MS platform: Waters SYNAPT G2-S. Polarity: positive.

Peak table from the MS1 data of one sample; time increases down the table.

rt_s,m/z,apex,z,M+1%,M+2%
303,190.929,2.6e2,-,-,-
303,192.153,3.0e2,-,-,-
304,171.144,4.2e2,-,-,-
304,170.972,2.9e2,-,-,-
304,261.130,2.9e2,-,-,-
304,199.176,2.8e2,-,-,-
304,173.072,4.1e2,-,-,-
305,284.233,2.4e2,-,-,-
305,136.924,2.8e2,-,-,-
305,191.136,4.5e2,-,-,-
306,84.952,4.8e2,-,-,-
306,139.982,3.0e2,-,-,-
306,149.016,2.7e2,-,-,-
306,156.036,2.8e2,-,-,-
307,214.914,4.1e2,-,-,-
308,219.048,4.7e2,-,-,-
308,137.981,4.2e2,-,-,-
308,284.237,2.6e2,-,-,-
309,233.072,2.9e2,-,-,-
309,102.006,2.5e2,-,-,-
309,190.928,2.4e2,-,-,-
310,284.237,3.3e2,-,-,-
310,173.072,3.2e2,-,-,-
310,302.196,2.8e2,-,-,-
310,230.887,3.9e2,-,-,-
310,173.043,3.1e2,-,-,-
310,183.107,3.6e2,-,-,-
313,84.952,4.5e2,-,-,-
313,284.293,2.7e2,-,-,-
313,485.367,4.5e2,1,42,-
313,156.036,3.5e2,-,-,-
313,279.861,2.4e2,-,-,-
313,200.141,3.1e2,-,-,-
314,261.126,2.7e2,-,-,-
314,195.907,2.7e2,-,-,-
314,161.090,2.8e2,-,-,-
315,293.107,3.0e2,-,-,-
315,268.908,2.5e2,-,-,-
315,284.234,2.5e2,-,-,-
315,230.886,3.6e2,-,-,-
315,192.154,2.7e2,-,-,-
317,173.073,2.9e2,-,-,-
318,72.929,6.0e2,-,-,-
319,191.936,3.2e2,-,-,-
319,151.915,2.8e2,-,-,-
319,149.017,3.7e2,-,-,-
319,194.111,3.7e2,-,-,-
319,98.954,3.4e2,-,-,-
319,281.097,2.7e2,-,-,-
319,104.001,3.2e2,-,-,-
320,137.957,2.6e2,-,-,-
320,171.143,3.4e2,-,-,-
320,200.139,3.5e2,-,-,-
320,230.886,3.0e2,-,-,-
321,295.087,2.4e2,-,-,-
321,200.143,3.3e2,-,-,-
321,268.909,2.4e2,-,-,-
321,191.936,3.6e2,-,-,-
321,187.088,2.8e2,-,-,-
321,156.036,3.6e2,-,-,-
322,137.981,5.1e2,-,-,-
323,192.154,3.0e2,-,-,-
323,191.138,4.7e2,-,-,-
323,98.954,4.3e2,-,-,-
323,230.885,4.0e2,-,-,-
324,140.961,2.5e2,-,-,-
325,84.952,4.9e2,-,-,-
326,485.366,2.5e2,-,-,-
326,144.074,3.0e2,-,-,-
327,195.907,3.4e2,-,-,-
327,194.113,4.0e2,-,-,-
327,277.103,4.0e2,-,-,-
327,141.952,3.5e2,-,-,-
328,239.146,5.5e2,-,-,-
328,98.954,3.9e2,-,-,-
328,173.044,2.8e2,-,-,-
329,284.236,4.2e2,-,-,-
330,102.006,2.4e2,-,-,-
330,139.982,2.5e2,-,-,-
330,192.155,2.5e2,-,-,-
330,156.036,2.8e2,-,-,-
330,173.072,4.0e2,-,-,-
331,214.910,2.8e2,-,-,-
332,281.098,2.6e2,-,-,-
332,200.140,3.6e2,-,-,-
332,317.051,2.4e2,-,-,-
333,239.145,2.8e2,-,-,-
333,149.018,3.4e2,-,-,-
333,190.930,2.5e2,-,-,-
334,156.037,2.7e2,-,-,-
334,230.885,3.9e2,-,-,-
334,268.910,2.8e2,-,-,-
335,149.016,2.6e2,-,-,-
335,191.936,2.8e2,-,-,-
336,104.001,2.9e2,-,-,-
337,118.079,2.7e2,-,-,-
337,192.939,2.7e2,-,-,-
337,191.139,5.3e2,-,-,-
338,261.125,2.7e2,-,-,-
338,141.951,4.6e2,-,-,-
338,104.001,4.4e2,-,-,-
338,72.930,3.9e2,-,-,-
338,209.924,2.5e2,-,-,-
338,137.957,3.2e2,-,-,-
338,151.915,2.5e2,-,-,-
339,281.099,2.5e2,-,-,-
339,183.108,3.5e2,-,-,-
339,284.234,2.5e2,-,-,-
340,144.075,2.9e2,-,-,-
340,140.061,2.6e2,-,-,-
341,195.908,2.9e2,-,-,-
341,317.053,2.7e2,-,-,-
341,173.073,3.2e2,-,-,-
341,194.112,3.9e2,-,-,-
342,102.005,2.6e2,-,-,-
342,284.237,3.3e2,-,-,-
342,157.077,3.2e2,-,-,-
342,201.883,2.8e2,-,-,-
343,144.075,3.8e2,-,-,-
344,139.981,3.0e2,-,-,-
344,276.051,2.7e2,-,-,-
344,171.146,2.5e2,-,-,-
344,104.001,2.9e2,-,-,-
346,284.238,3.5e2,-,-,-
346,293.107,3.3e2,-,-,-
346,141.977,3.1e2,-,-,-
346,281.098,2.4e2,-,-,-
346,141.952,5.0e2,-,-,-
346,312.326,2.6e2,-,-,-
346,194.113,4.6e2,-,-,-
346,317.050,2.5e2,-,-,-
346,191.136,4.3e2,-,-,-
347,230.886,3.3e2,-,-,-
347,161.007,2.4e2,-,-,-
347,183.108,3.3e2,-,-,-
347,275.047,3.0e2,-,-,-
348,191.934,3.5e2,-,-,-
348,171.143,3.7e2,-,-,-
348,200.139,3.1e2,-,-,-
349,219.053,3.6e2,-,-,-
349,191.935,2.6e2,-,-,-
349,192.154,4.4e2,-,-,-
349,137.957,2.6e2,-,-,-
350,98.954,3.5e2,-,-,-
351,321.133,2.8e2,-,-,-
351,133.079,2.9e2,-,-,-
351,151.916,2.7e2,-,-,-
351,158.090,5.3e2,-,-,-
352,284.236,3.5e2,1,32,-
352,261.128,3.3e2,-,-,-
352,321.130,3.9e2,-,-,-
352,190.928,3.0e2,-,-,-
352,281.100,2.7e2,-,-,-
352,195.907,3.1e2,-,-,-
352,214.913,5.3e2,-,-,-
352,328.234,2.7e2,-,-,-
352,306.159,2.5e2,-,-,-
352,215.084,2.4e2,-,-,-
353,89.052,2.7e2,-,-,-
353,230.884,3.3e2,-,-,-
354,141.952,4.7e2,-,-,-
354,114.084,3.1e2,-,-,-
355,281.100,2.8e2,-,-,-
355,194.113,3.8e2,-,-,-
355,200.140,3.6e2,-,-,-
355,261.130,2.6e2,-,-,-
356,231.117,3.8e2,-,-,-
356,230.888,2.4e2,-,-,-
356,139.981,2.6e2,-,-,-
356,191.935,3.2e2,-,-,-
356,114.084,3.2e2,-,-,-
357,183.108,2.7e2,-,-,-
357,144.074,4.9e2,-,-,-
357,173.073,3.6e2,-,-,-
358,98.954,3.7e2,-,-,-
358,261.128,3.0e2,-,-,-
358,191.938,2.4e2,-,-,-
358,268.909,2.8e2,-,-,-
358,413.273,2.7e2,-,-,-
359,191.138,5.4e2,-,-,-
359,230.885,2.6e2,-,-,-
359,161.007,3.0e2,-,-,-
359,190.928,3.3e2,-,-,-
360,194.114,3.4e2,-,-,-
360,225.106,2.4e2,-,-,-
360,284.238,2.8e2,-,-,-
363,293.108,2.4e2,-,-,-
363,192.155,3.7e2,-,-,-
364,200.141,3.4e2,-,-,-
364,284.294,2.6e2,-,-,-
364,149.017,2.6e2,-,-,-
365,104.001,2.9e2,-,-,-
365,191.935,3.3e2,-,-,-
365,230.887,2.7e2,-,-,-
365,200.139,2.8e2,-,-,-
366,149.018,3.2e2,-,-,-
366,201.882,3.5e2,-,-,-
366,191.937,3.1e2,-,-,-
366,183.108,3.0e2,-,-,-
366,72.930,5.3e2,-,-,-
367,192.944,2.3e2,-,-,-
367,156.036,4.5e2,-,-,-
367,201.105,2.7e2,-,-,-
368,141.953,4.3e2,-,-,-
368,191.936,4.6e2,-,-,-
369,98.954,4.7e2,-,-,-
369,261.130,2.8e2,-,-,-
369,214.913,5.0e2,-,-,-
369,141.952,3.3e2,-,-,-
370,158.090,3.8e2,-,-,-
370,156.036,3.6e2,-,-,-
370,191.140,4.2e2,-,-,-
370,139.981,3.2e2,-,-,-
371,372.262,4.2e2,-,-,-
371,365.160,4.8e2,-,-,-
371,200.140,3.4e2,-,-,-
371,177.107,2.8e2,-,-,-
371,133.079,2.6e2,-,-,-
372,191.138,5.0e2,-,-,-
372,317.050,2.8e2,-,-,-
372,344.228,2.7e2,-,-,-
372,102.006,3.0e2,-,-,-
372,281.099,2.5e2,-,-,-
372,328.205,3.1e2,-,-,-
372,201.105,2.8e2,-,-,-
372,350.188,2.4e2,-,-,-
373,149.018,2.8e2,-,-,-
373,98.954,6.0e2,-,-,-
373,84.953,3.6e2,-,-,-
373,268.908,2.4e2,-,-,-
374,201.883,2.8e2,-,-,-
374,191.936,5.2e2,-,-,-
374,200.142,3.1e2,-,-,-
374,231.117,5.7e2,-,-,-
374,215.125,2.6e2,-,-,-
375,158.090,4.2e2,-,-,-
375,72.930,4.2e2,-,-,-
375,284.237,3.4e2,-,-,-
375,195.907,3.0e2,-,-,-
375,179.058,2.4e2,-,-,-
376,138.958,2.3e2,-,-,-
377,173.072,3.0e2,-,-,-
377,151.916,3.2e2,-,-,-
377,102.005,3.0e2,-,-,-
377,219.050,3.2e2,-,-,-
377,261.128,2.5e2,-,-,-
378,279.863,3.1e2,-,-,-
378,194.112,4.5e2,-,-,-
378,281.100,2.5e2,-,-,-
378,214.914,4.1e2,-,-,-
378,229.102,2.4e2,-,-,-
380,116.968,2.8e2,-,-,-
380,111.961,2.5e2,-,-,-
380,163.033,2.5e2,-,-,-
380,284.234,3.3e2,-,-,-
381,429.247,2.6e2,-,-,-
382,173.075,2.4e2,-,-,-
382,72.929,4.1e2,-,-,-
382,245.133,3.6e2,-,-,-
382,139.981,3.0e2,-,-,-
382,413.275,2.4e2,-,-,-
383,183.108,2.9e2,-,-,-
383,112.949,2.7e2,-,-,-
384,317.050,2.4e2,-,-,-
384,100.949,3.6e2,-,-,-
384,214.108,3.0e2,-,-,-
384,293.105,2.8e2,-,-,-
385,229.101,2.6e2,-,-,-
385,98.954,6.0e2,-,-,-
385,216.123,2.7e2,-,-,-
386,158.090,3.7e2,-,-,-
386,149.017,3.6e2,-,-,-
386,200.140,3.0e2,-,-,-
386,317.046,2.5e2,-,-,-
386,301.077,4.7e2,-,-,-
386,137.957,2.6e2,-,-,-
387,171.144,4.1e2,-,-,-
387,179.059,2.4e2,-,-,-
387,72.929,4.9e2,-,-,-
387,156.036,3.8e2,-,-,-
387,194.114,2.8e2,-,-,-
387,183.107,2.9e2,-,-,-
388,371.234,5.7e2,-,-,-
388,112.949,3.1e2,-,-,-
388,219.051,3.0e2,-,-,-
388,133.080,2.5e2,-,-,-
388,197.124,2.5e2,-,-,-
389,284.235,3.4e2,-,-,-
389,171.093,2.7e2,-,-,-
389,230.886,3.7e2,-,-,-
389,257.097,3.7e2,-,-,-
389,195.907,4.6e2,-,-,-
390,416.292,4.5e2,-,-,-
390,409.188,3.9e2,-,-,-
390,157.077,3.1e2,-,-,-
391,416.296,3.0e2,-,-,-
391,173.074,4.6e2,-,-,-
391,158.090,2.6e2,-,-,-
392,194.112,3.0e2,-,-,-
392,199.178,3.1e2,-,-,-
392,219.052,3.6e2,-,-,-
392,230.887,3.3e2,-,-,-
393,182.185,2.6e2,-,-,-
393,161.006,2.5e2,-,-,-
393,171.143,3.7e2,-,-,-
393,268.908,2.4e2,-,-,-
393,140.061,2.4e2,-,-,-
393,293.109,2.4e2,-,-,-
394,174.179,4.4e2,-,-,-
394,174.182,3.8e2,-,-,-
394,104.001,3.6e2,-,-,-
394,191.934,2.8e2,-,-,-
396,200.141,3.6e2,-,-,-
396,149.016,3.0e2,-,-,-
396,284.294,2.8e2,-,-,-
397,199.175,3.3e2,-,-,-
397,284.236,4.2e2,1,21,-
397,231.095,4.0e2,-,-,-
398,137.958,2.4e2,-,-,-
398,230.886,3.0e2,-,-,-
398,151.916,3.0e2,-,-,-
398,199.145,2.6e2,-,-,-
399,130.960,2.4e2,-,-,-
399,217.126,2.4e2,-,-,-
399,102.005,3.2e2,-,-,-
399,171.092,2.5e2,-,-,-
399,300.199,2.9e2,2,50,-
399,183.106,2.9e2,-,-,-
400,102.006,2.6e2,-,-,-
400,141.952,3.6e2,-,-,-
401,301.075,6.2e2,-,-,-
401,158.091,3.6e2,-,-,-
401,156.036,3.6e2,-,-,-
401,191.138,5.3e2,-,-,-
402,219.050,3.5e2,-,-,-
402,195.908,4.0e2,-,-,-
402,192.154,3.6e2,-,-,-
402,279.860,2.3e2,-,-,-
403,112.948,3.1e2,-,-,-
403,199.147,2.8e2,-,-,-
403,98.954,5.6e2,-,-,-
403,200.142,3.8e2,-,-,-
403,284.294,2.6e2,-,-,-
404,219.052,4.4e2,-,-,-
404,72.929,4.6e2,-,-,-
404,102.006,2.5e2,-,-,-
404,268.909,3.5e2,-,-,-
404,416.263,2.6e2,-,-,-
405,229.136,2.4e2,-,-,-
405,199.175,2.5e2,-,-,-
405,453.216,4.7e2,-,-,-
405,139.982,3.5e2,-,-,-
406,460.318,3.2e2,-,-,-
407,161.090,2.6e2,-,-,-
407,213.105,4.7e2,-,-,-
408,191.937,3.3e2,-,-,-
408,245.133,2.5e2,-,-,-
408,192.154,3.0e2,-,-,-
408,199.146,3.0e2,-,-,-
409,183.107,3.3e2,-,-,-
409,200.140,3.2e2,-,-,-
409,301.076,4.6e2,-,-,-
410,214.913,5.2e2,-,-,-
410,104.001,4.2e2,-,-,-
410,230.887,3.0e2,-,-,-
410,156.036,4.4e2,-,-,-
410,429.241,2.6e2,-,-,-
411,139.981,2.9e2,-,-,-
413,197.123,2.6e2,-,-,-
413,141.952,2.6e2,-,-,-
414,158.090,3.8e2,-,-,-
414,171.143,4.8e2,-,-,-
414,194.112,4.1e2,-,-,-
414,200.142,4.2e2,-,-,-
414,230.885,2.7e2,-,-,-
414,192.945,2.5e2,-,-,-
415,130.959,2.8e2,-,-,-
415,317.050,2.7e2,-,-,-
415,191.935,3.3e2,-,-,-
415,149.017,2.4e2,-,-,-
416,161.006,2.5e2,-,-,-
417,156.073,2.4e2,-,-,-
417,504.347,3.3e2,-,-,-
418,497.247,4.3e2,1,39,-
418,245.133,3.9e2,-,-,-
418,156.035,3.3e2,-,-,-
419,245.136,2.4e2,-,-,-
419,151.916,3.4e2,-,-,-
419,284.239,2.7e2,-,-,-
419,245.128,2.6e2,-,-,-
420,199.176,3.2e2,-,-,-
420,200.140,2.8e2,-,-,-
420,150.121,2.8e2,-,-,-
420,268.908,2.4e2,-,-,-
420,173.073,3.8e2,-,-,-
421,213.104,2.8e2,-,-,-
421,200.142,2.7e2,-,-,-
421,229.138,2.6e2,-,-,-
422,334.223,4.4e2,-,-,-
422,214.913,5.4e2,-,-,-
